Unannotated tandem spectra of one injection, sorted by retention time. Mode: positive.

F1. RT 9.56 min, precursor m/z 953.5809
81.0696 / 4
109.1026 / 5
125.0988 / 3
133.0995 / 4
135.1162 / 5
146.9812 / 4
163.1485 / 3
175.1482 / 4
184.0737 / 12
227.1317 / 3
243.2088 / 4
261.2192 / 10
279.2320 / 16
335.2600 / 10
337.2749 / 100
338.2762 / 18
339.2887 / 3
351.2540 / 3
353.2697 / 55
354.2725 / 8
407.2778 / 3
479.3083 / 3
515.3268 / 5
615.4998 / 50
616.4977 / 17
633.5093 / 5
634.5082 / 3
723.5157 / 3
741.5295 / 5
759.5403 / 3
777.5507 / 12
778.5554 / 4
782.5674 / 4
783.5681 / 4
810.5945 / 4
953.5784 / 32

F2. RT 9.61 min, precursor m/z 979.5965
186.0731 / 2
282.2792 / 5
306.2796 / 17
307.2859 / 3
575.5051 / 6
576.5095 / 4
577.5150 / 3
599.4985 / 2
683.3649 / 2
697.3441 / 5
699.3719 / 2
700.3792 / 2
751.5270 / 2
782.5688 / 3
804.5509 / 2
805.5424 / 2
808.5867 / 3
809.5738 / 2
810.5911 / 2
837.6656 / 2
977.5862 / 1
979.5960 / 100

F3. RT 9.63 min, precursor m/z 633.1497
104.1062 / 1
184.0737 / 3
223.0636 / 3
225.0581 / 2
227.0318 / 1
251.1252 / 1
277.2193 / 1
283.2623 / 1
287.0085 / 2
300.0666 / 3
301.0643 / 1
311.2945 / 2
355.0694 / 6
356.0698 / 4
357.0684 / 2
358.0690 / 2
359.0324 / 1
361.0259 / 2
374.0931 / 1
431.0845 / 1
598.4075 / 3
631.4738 / 2
633.1490 / 100

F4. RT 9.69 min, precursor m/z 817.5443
184.0732 / 5
185.0744 / 1
337.2741 / 1
521.3096 / 9
522.3123 / 3
537.3038 / 4
538.3044 / 1
814.6296 / 1
815.5283 / 1
817.5431 / 100

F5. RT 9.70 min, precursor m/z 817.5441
184.0737 / 3
319.2254 / 1
337.2731 / 1
521.3099 / 12
522.3129 / 4
523.3152 / 1
537.3053 / 6
538.3080 / 2
817.5435 / 100

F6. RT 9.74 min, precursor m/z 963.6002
337.2752 / 2
355.2842 / 1
356.2867 / 1
587.5527 / 1
617.5145 / 1
618.5071 / 1
659.5986 / 2
660.6082 / 1
801.5432 / 2
804.5467 / 1
900.6006 / 4
901.6163 / 3
959.5747 / 1
960.5640 / 3
961.5833 / 2
963.6005 / 100

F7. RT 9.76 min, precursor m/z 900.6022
146.9807 / 1
184.0739 / 2
286.9940 / 1
299.0490 / 1
305.9814 / 5
306.9837 / 1
324.9933 / 1
337.1601 / 1
504.3403 / 1
587.5413 / 1
588.5557 / 1
597.4889 / 1
599.5028 / 1
738.5519 / 3
739.5461 / 1
762.5137 / 1
782.4791 / 1
851.5054 / 1
900.6013 / 100

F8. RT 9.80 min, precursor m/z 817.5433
184.0732 / 28
521.3098 / 11
522.3140 / 3
535.2837 / 5
537.3031 / 3
637.4821 / 7
638.4768 / 2
761.4698 / 3
814.6319 / 3
815.5277 / 100
817.5424 / 36

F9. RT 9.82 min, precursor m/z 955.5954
184.0738 / 3
239.2375 / 1
263.2331 / 1
281.2487 / 1
314.2792 / 1
337.2739 / 3
355.2846 / 2
587.5479 / 3
588.5463 / 1
617.5127 / 2
618.5194 / 1
631.4930 / 1
659.3605 / 2
699.3546 / 4
700.3553 / 1
749.5180 / 1
783.5865 / 1
786.6027 / 1
805.5573 / 1
815.5251 / 3
816.5273 / 2
817.5355 / 1
900.5981 / 1
953.5754 / 1
953.7519 / 1
955.5953 / 100

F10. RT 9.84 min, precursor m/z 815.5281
146.9838 / 1
184.0738 / 13
185.0759 / 1
243.0829 / 1
317.2087 / 2
337.2737 / 1
521.3063 / 7
522.3130 / 2
523.3154 / 1
535.2872 / 10
536.2902 / 4
537.3026 / 1
637.4841 / 1
761.4712 / 1
811.5972 / 1
812.6118 / 1
815.5275 / 100

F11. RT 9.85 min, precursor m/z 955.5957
109.0279 / 3
146.9821 / 4
184.0745 / 13
263.2373 / 2
279.2306 / 3
299.2530 / 2
305.9827 / 2
337.2737 / 15
338.2749 / 3
339.2884 / 9
351.2562 / 2
353.2747 / 4
355.2849 / 11
587.5476 / 12
588.5587 / 5
617.5154 / 7
618.5171 / 4
699.3489 / 6
779.5675 / 2
783.5871 / 4
788.6537 / 2
809.5874 / 3
815.5301 / 6
816.5050 / 2
816.5496 / 3
820.5428 / 2
953.5765 / 3
953.7603 / 3
955.5949 / 100

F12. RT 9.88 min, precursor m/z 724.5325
181.0839 / 4
184.0747 / 5
184.8881 / 4
195.1007 / 6
221.1126 / 4
306.2786 / 12
307.2867 / 6
351.1778 / 4
393.3038 / 5
440.2323 / 4
601.5196 / 7
623.4955 / 10
625.5214 / 4
627.4587 / 5
629.4822 / 9
685.4371 / 8
721.4398 / 6
721.4832 / 10
722.4896 / 5
724.5355 / 100

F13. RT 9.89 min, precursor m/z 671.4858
123.0411 / 1
135.1169 / 1
155.0112 / 1
253.1445 / 1
283.2669 / 2
311.2925 / 1
312.2979 / 1
313.2753 / 1
335.1663 / 1
335.2188 / 9
336.2257 / 2
337.2771 / 1
391.2472 / 5
392.2502 / 1
575.5064 / 2
576.4949 / 1
577.5283 / 1
601.4456 / 3
602.4518 / 2
668.4039 / 1
668.6428 / 1
669.4725 / 3
669.9336 / 1
671.4857 / 100

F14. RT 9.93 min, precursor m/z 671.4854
237.1083 / 4
239.2334 / 4
283.2626 / 15
311.2987 / 7
312.2978 / 5
317.2069 / 4
321.1689 / 4
324.1558 / 4
333.2104 / 11
335.2252 / 6
365.2055 / 4
391.2459 / 6
393.2948 / 4
575.5045 / 10
576.5045 / 6
577.5129 / 5
601.4449 / 14
602.4441 / 5
668.6247 / 4
669.3346 / 9
669.4681 / 72
671.4850 / 100

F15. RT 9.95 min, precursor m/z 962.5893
681.3467 / 9
682.3512 / 3
683.3602 / 7
684.3669 / 2
799.5339 / 2
962.5884 / 100

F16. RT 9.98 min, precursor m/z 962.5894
681.3455 / 11
682.3475 / 4
683.3594 / 7
684.3646 / 2
799.5368 / 2
962.5892 / 100

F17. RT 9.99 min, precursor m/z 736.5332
184.0735 / 12
185.0771 / 1
304.2632 / 1
306.2800 / 16
307.2841 / 2
337.2747 / 2
433.2335 / 1
482.3100 / 1
601.5161 / 1
734.5649 / 1
736.5330 / 100

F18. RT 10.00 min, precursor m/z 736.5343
120.9650 / 1
184.0738 / 18
185.0774 / 1
304.2623 / 2
306.2792 / 28
307.2821 / 4
337.2752 / 2
433.2300 / 1
597.4869 / 1
599.5063 / 1
601.5204 / 1
619.4693 / 1
734.5672 / 1
736.5340 / 100

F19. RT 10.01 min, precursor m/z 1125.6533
802.5481 / 1
845.4309 / 2
846.4354 / 2
961.5799 / 1
962.5983 / 1
963.5764 / 1
1125.6520 / 100

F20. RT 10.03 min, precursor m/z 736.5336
184.0739 / 11
185.0775 / 1
306.2795 / 15
307.2843 / 1
337.2733 / 2
433.2379 / 1
482.3099 / 1
574.4793 / 1
619.4724 / 1
734.5686 / 1
736.5339 / 100

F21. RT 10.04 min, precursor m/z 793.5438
124.9999 / 3
184.0737 / 100
185.0768 / 17
186.0774 / 5
195.0031 / 3
279.2317 / 3
337.2736 / 3
353.2597 / 2
457.2374 / 6
497.3101 / 4
537.3036 / 5
736.5309 / 18
737.5366 / 6
789.6172 / 3
790.6216 / 6
791.5256 / 25
793.5442 / 59

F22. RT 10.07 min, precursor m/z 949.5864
146.9799 / 2
184.0749 / 4
625.5200 / 2
669.3458 / 6
670.3500 / 2
683.3707 / 3
684.3591 / 1
749.4976 / 1
750.5218 / 1
782.5659 / 1
783.5605 / 1
784.4805 / 1
785.4976 / 1
787.5356 / 1
808.5825 / 4
809.5859 / 1
810.5915 / 2
811.6005 / 1
819.5491 / 1
949.5869 / 100

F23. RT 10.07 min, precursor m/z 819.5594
184.0740 / 7
319.2302 / 1
521.3107 / 4
523.3245 / 8
524.3267 / 3
537.3076 / 8
538.3055 / 2
817.5432 / 62
819.5577 / 100

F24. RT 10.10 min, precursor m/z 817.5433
184.0732 / 4
319.2270 / 1
337.2731 / 1
521.3096 / 10
522.3138 / 3
523.3179 / 1
537.3037 / 6
538.3088 / 1
539.3106 / 1
817.5435 / 100

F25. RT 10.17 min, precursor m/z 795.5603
121.1022 / 3
123.0402 / 2
137.0581 / 4
179.1417 / 3
184.0728 / 29
185.0780 / 4
186.0763 / 2
195.0044 / 3
245.2225 / 2
259.2029 / 2
263.2377 / 4
277.2170 / 8
337.2749 / 13
338.2794 / 3
339.2909 / 13
340.2959 / 3
351.2509 / 9
352.2597 / 2
353.2687 / 2
439.2238 / 2
457.2321 / 13
458.2364 / 3
615.4965 / 17
616.5060 / 8
659.6107 / 3
738.5488 / 100
739.5524 / 33
740.5593 / 9
791.5103 / 2
791.5645 / 3
792.5403 / 4
793.5004 / 8

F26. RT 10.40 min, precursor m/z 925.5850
184.0748 / 3
457.2375 / 2
669.3587 / 2
683.3608 / 6
684.3579 / 2
784.4900 / 2
808.5856 / 2
922.0186 / 2
923.5537 / 2
925.5864 / 100

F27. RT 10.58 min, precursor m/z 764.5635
85.0269 / 2
120.9665 / 3
176.9936 / 2
184.0737 / 50
185.0768 / 7
186.0754 / 2
193.0864 / 2
195.0049 / 2
255.1218 / 1
262.2492 / 3
337.2742 / 4
338.2755 / 4
359.2530 / 2
377.2689 / 3
394.3109 / 2
426.2357 / 5
439.2185 / 5
455.2091 / 1
457.2334 / 71
458.2345 / 19
459.2437 / 4
761.5236 / 2
761.5846 / 6
762.5060 / 9
762.5746 / 3
764.5632 / 100

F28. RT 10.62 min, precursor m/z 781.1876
184.0735 / 100
185.0767 / 3
355.0703 / 4
356.0722 / 3
357.0690 / 3
781.1863 / 24

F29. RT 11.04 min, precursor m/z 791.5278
95.0845 / 1
123.0409 / 1
125.0007 / 1
183.0627 / 1
184.0732 / 16
185.0776 / 2
186.0801 / 1
199.0195 / 1
247.2487 / 1
263.2383 / 1
295.1454 / 1
335.2608 / 1
337.2733 / 3
339.2846 / 1
423.2654 / 1
483.2928 / 1
491.2922 / 1
507.2869 / 1
509.3062 / 4
510.3124 / 2
511.2854 / 9
512.2901 / 1
521.3077 / 3
522.3123 / 1
535.2863 / 16
536.2924 / 4
537.3041 / 1
615.4951 / 5
616.4981 / 2
657.4993 / 1
788.6138 / 1
789.3846 / 1
789.4725 / 1
789.5490 / 31
791.5294 / 100

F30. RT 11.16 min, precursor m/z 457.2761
101.0705 / 3
123.0419 / 6
137.0570 / 3
179.0676 / 3
187.0376 / 3
188.0419 / 2
209.0799 / 3
253.1066 / 2
269.1342 / 3
311.1378 / 3
381.1891 / 3
455.2274 / 5
455.2634 / 3
455.3381 / 3
457.2762 / 100

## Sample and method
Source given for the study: food metagenome
Instrument: maXis
Preparation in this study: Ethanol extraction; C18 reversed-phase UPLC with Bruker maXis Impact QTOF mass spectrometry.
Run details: material: food; extract: ethanol; method: C18 RP-UPLC, Bruker maXis Impact QTOF
Study: ONR - Human Diet - QTOF
